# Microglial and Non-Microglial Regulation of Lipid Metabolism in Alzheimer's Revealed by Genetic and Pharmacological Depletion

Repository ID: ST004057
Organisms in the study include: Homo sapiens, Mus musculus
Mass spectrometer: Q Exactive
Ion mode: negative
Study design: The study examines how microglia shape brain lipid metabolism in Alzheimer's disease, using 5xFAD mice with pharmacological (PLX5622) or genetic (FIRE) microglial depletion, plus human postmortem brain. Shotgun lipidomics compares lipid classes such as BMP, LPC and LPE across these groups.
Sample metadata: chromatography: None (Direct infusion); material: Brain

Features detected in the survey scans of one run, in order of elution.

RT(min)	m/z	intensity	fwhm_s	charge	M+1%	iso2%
1.15	942.921	9.4e4	2	-	-	-
1.15	753.499	8.2e4	7	-	-	-
1.15	780.564	8.1e4	7	-	-	-
1.15	794.597	7.5e4	7	-	-	-
1.15	880.532	7.4e4	7	-	-	-
1.15	684.583	7.3e4	7	-	-	-
1.15	943.503	7.1e4	8	-	-	-
1.15	765.536	6.7e4	6	-	-	-
1.15	778.474	6.5e4	7	-	-	-
1.15	633.501	5.9e4	3	-	-	-
1.15	934.937	5.8e4	7	-	-	-
1.15	701.508	5.3e4	6	-	-	-
1.15	631.485	5.3e4	8	-	-	-
1.15	734.530	5.0e4	8	-	-	-
1.15	850.489	4.8e4	2	-	-	-
1.15	632.444	4.7e4	8	-	-	-
1.15	689.481	4.3e4	5	-	-	-
1.15	841.498	4.3e4	3	-	-	-
1.15	783.527	4.3e4	4	-	-	-
1.15	874.604	4.2e4	7	-	-	-
1.15	870.617	4.2e4	7	-	-	-
1.15	785.486	3.9e4	3	-	-	-
1.16	808.558	5.9e4	7	-	-	-
1.16	726.452	4.7e4	12	-	-	-
1.20	821.541	1.7e5	5	1	79	-
1.20	559.950	1.3e5	4	-	-	-
1.20	688.946	9.6e4	3	-	-	-
1.20	675.938	7.1e4	5	1	68	-
1.20	782.524	5.8e4	5	-	-	-
1.20	858.923	4.3e4	4	-	-	-
1.21	824.494	1.7e5	5	-	-	-
1.21	720.936	1.7e5	4	-	-	-
1.21	760.510	1.7e5	5	1	47	89
1.21	892.483	1.6e5	4	1	55	-
1.21	701.528	1.6e5	5	-	-	-
1.21	784.501	1.6e5	5	1	43	-
1.21	727.543	1.6e5	5	-	-	-
1.21	744.431	1.6e5	5	-	-	-
1.21	779.559	1.6e5	5	1	47	28
1.21	752.496	1.5e5	5	-	-	-
1.21	629.488	1.5e5	5	-	-	-
1.21	863.561	1.5e5	5	-	-	-
1.21	848.493	1.5e5	5	1	57	26
1.21	642.942	1.4e5	3	-	-	-
1.21	657.519	1.4e5	5	1	54	-
1.21	544.314	1.4e5	5	-	-	-
1.21	758.485	1.3e5	4	-	-	-
1.21	588.952	1.3e5	2	-	-	-
1.21	819.528	1.3e5	5	1	27	-
1.21	863.634	1.3e5	5	-	-	-
1.21	763.548	1.3e5	5	-	-	-
1.21	745.554	1.3e5	4	-	-	-
1.21	604.947	1.3e5	2	-	-	-
1.21	808.499	1.2e5	5	-	-	-
1.21	620.942	1.1e5	4	-	-	-
1.21	704.941	1.1e5	4	-	-	-
1.21	814.549	1.1e5	5	-	-	-
1.21	809.503	1.1e5	5	-	-	-
1.21	866.542	1.1e5	5	1	50	-
1.21	876.619	1.1e5	5	-	-	-
1.21	779.575	1.1e5	5	-	-	-
1.21	870.553	1.1e5	5	1	51	-
1.21	795.566	1.1e5	4	-	-	-
1.21	526.954	1.0e5	4	-	-	-
1.21	828.483	1.0e5	4	1	59	-
1.21	843.527	1.0e5	4	1	55	-
1.21	870.924	1.0e5	5	-	-	-
1.21	538.956	9.8e4	2	-	-	-
1.21	737.485	9.5e4	5	-	-	-
1.21	849.655	9.5e4	4	-	-	-
1.21	882.526	9.4e4	4	-	-	-
1.21	804.934	9.4e4	4	-	-	-
1.21	832.639	9.4e4	5	-	-	-
1.21	660.538	9.0e4	4	-	-	-
1.21	970.915	8.7e4	4	-	-	-
1.21	721.499	8.5e4	5	-	-	-
1.21	786.847	8.3e4	4	-	-	-
1.21	817.574	8.1e4	5	-	-	-
1.21	926.928	7.9e4	4	-	-	-
1.21	670.939	7.8e4	3	-	-	-
1.21	725.934	7.8e4	3	-	-	-
1.21	952.928	7.8e4	3	-	-	-
1.21	860.937	7.7e4	4	-	-	-
1.21	525.278	7.4e4	5	-	-	-
1.21	820.849	7.3e4	5	-	-	-
1.21	880.532	7.2e4	4	-	-	-
1.21	504.954	7.2e4	5	-	-	-
1.21	904.926	7.1e4	5	-	-	-
1.21	968.939	7.1e4	4	-	-	-
1.21	752.941	7.0e4	5	-	-	-
1.21	572.478	7.0e4	5	-	-	-
1.21	859.520	6.7e4	5	-	-	-
1.21	850.605	6.7e4	5	-	-	-
1.21	902.598	6.6e4	4	1	54	-
1.21	820.621	6.5e4	5	-	-	-
1.21	740.496	6.2e4	4	-	-	-
1.21	782.563	5.9e4	5	-	-	-
1.21	568.966	5.7e4	3	-	-	-
1.21	839.635	5.7e4	5	-	-	-
1.21	823.522	5.6e4	5	-	-	-
1.21	570.946	5.4e4	4	-	-	-
1.21	668.960	5.1e4	4	-	-	-
1.21	746.428	5.1e4	3	-	-	-
1.21	626.948	4.9e4	6	-	-	-
1.21	876.665	4.7e4	4	-	-	-
1.21	910.934	4.7e4	4	-	-	-
1.21	918.592	4.6e4	2	-	-	-
1.21	736.946	4.5e4	2	-	-	-
1.21	855.520	4.5e4	3	-	-	-
1.21	531.302	4.5e4	3	-	-	-
1.21	874.485	4.2e4	6	-	-	-
1.21	944.506	4.1e4	3	-	-	-
1.21	809.562	3.8e4	4	-	-	-
1.21	848.516	3.6e4	3	-	-	-
1.22	816.607	1.0e5	4	-	-	-
1.22	793.530	7.6e4	4	-	-	-
1.22	792.932	7.4e4	5	-	-	-
1.22	776.939	5.4e4	6	-	-	-
1.22	626.524	5.1e4	5	-	-	-
1.22	680.506	4.4e4	5	-	-	-
1.22	785.486	4.0e4	5	-	-	-
1.22	715.564	4.0e4	5	-	-	-
1.22	877.586	3.7e4	5	-	-	-
1.22	655.504	3.7e4	6	-	-	-
1.22	809.587	3.5e4	4	-	-	-
1.22	791.596	2.6e4	4	-	-	-
1.23	851.634	9.6e4	5	-	-	-
1.23	823.558	8.7e4	5	-	-	-
1.23	772.580	4.0e4	4	-	-	-
1.23	633.500	4.0e4	3	-	-	-
1.23	873.593	2.6e4	4	-	-	-
1.24	794.563	1.4e5	5	-	-	-
1.24	754.571	1.4e5	5	-	-	-
1.24	800.477	9.7e4	4	-	-	-
1.24	850.567	7.4e4	4	-	-	-
1.24	753.499	6.6e4	4	-	-	-
1.24	825.928	5.9e4	4	-	-	-
1.24	604.513	5.8e4	4	-	-	-
1.24	880.605	5.1e4	4	-	-	-
1.24	862.550	4.1e4	6	-	-	-
1.25	886.603	1.6e5	5	1	61	-
1.25	756.587	1.3e5	5	-	-	-
1.25	631.504	1.2e5	5	-	-	-
1.25	767.516	1.1e5	5	-	-	-
1.25	830.517	1.0e5	5	-	-	-
1.25	781.531	9.5e4	5	-	-	-
1.25	866.652	9.1e4	5	-	-	-
1.25	827.490	8.5e4	4	-	-	-
1.25	844.602	7.4e4	5	-	-	-
1.25	546.311	6.5e4	5	-	-	-
1.25	718.532	5.4e4	3	-	-	-
1.25	746.556	3.7e4	3	-	-	-
1.25	680.572	3.6e4	5	-	-	-
1.25	685.587	3.4e4	13	-	-	-
1.25	736.437	3.3e4	11	-	-	-
1.29	850.567	1.1e5	2	-	-	-
1.29	886.919	9.8e4	3	-	-	-
1.29	638.949	8.0e4	2	-	-	-
1.29	781.511	5.5e4	2	-	-	-
1.29	918.925	5.4e4	4	-	-	-
1.29	833.514	5.0e4	8	-	-	-
1.29	829.487	4.6e4	5	-	-	-
1.29	654.556	4.1e4	6	-	-	-
1.29	746.557	3.8e4	2	-	-	-
1.29	527.444	3.6e4	3	-	-	-
1.29	689.482	3.4e4	2	-	-	-
1.30	855.520	4.6e4	3	-	-	-
1.30	858.654	4.6e4	4	-	-	-
1.30	834.944	4.4e4	4	-	-	-
1.30	540.972	4.2e4	8	-	-	-
1.30	560.400	3.8e4	3	-	-	-
1.30	655.504	3.1e4	3	-	-	-
1.33	629.373	4.3e4	4	-	-	-
1.35	780.469	9.4e4	5	1	72	-
1.35	894.481	9.3e4	8	-	-	-
1.35	818.484	9.1e4	20	-	-	-
1.35	566.950	8.3e4	21	-	-	-
1.35	830.624	8.1e4	4	-	-	-
1.35	715.565	7.2e4	4	-	-	-
1.35	818.933	7.1e4	9	-	-	-
1.35	626.524	6.8e4	5	-	-	-
1.35	878.518	6.4e4	5	-	-	-
1.35	579.445	5.7e4	4	-	-	-
1.35	696.476	5.5e4	4	-	-	-
1.35	925.921	5.4e4	5	-	-	-
1.35	620.958	5.2e4	5	-	-	-
1.35	820.602	4.9e4	6	-	-	-
1.36	886.919	1.7e5	4	-	-	-
1.36	620.942	1.5e5	13	-	-	-
1.36	850.566	1.4e5	4	1	48	-
1.36	904.926	1.4e5	13	-	-	-
1.36	804.934	1.3e5	10	-	-	-
1.36	782.524	1.3e5	9	-	-	-
1.36	908.636	1.2e5	10	-	-	-
1.36	852.934	1.1e5	22	-	-	-
1.36	952.928	1.0e5	33	-	-	-
1.36	788.939	9.5e4	7	-	-	-
1.36	668.960	9.2e4	5	-	-	-
1.36	556.314	8.5e4	10	-	-	-
1.36	792.564	7.9e4	10	-	-	-
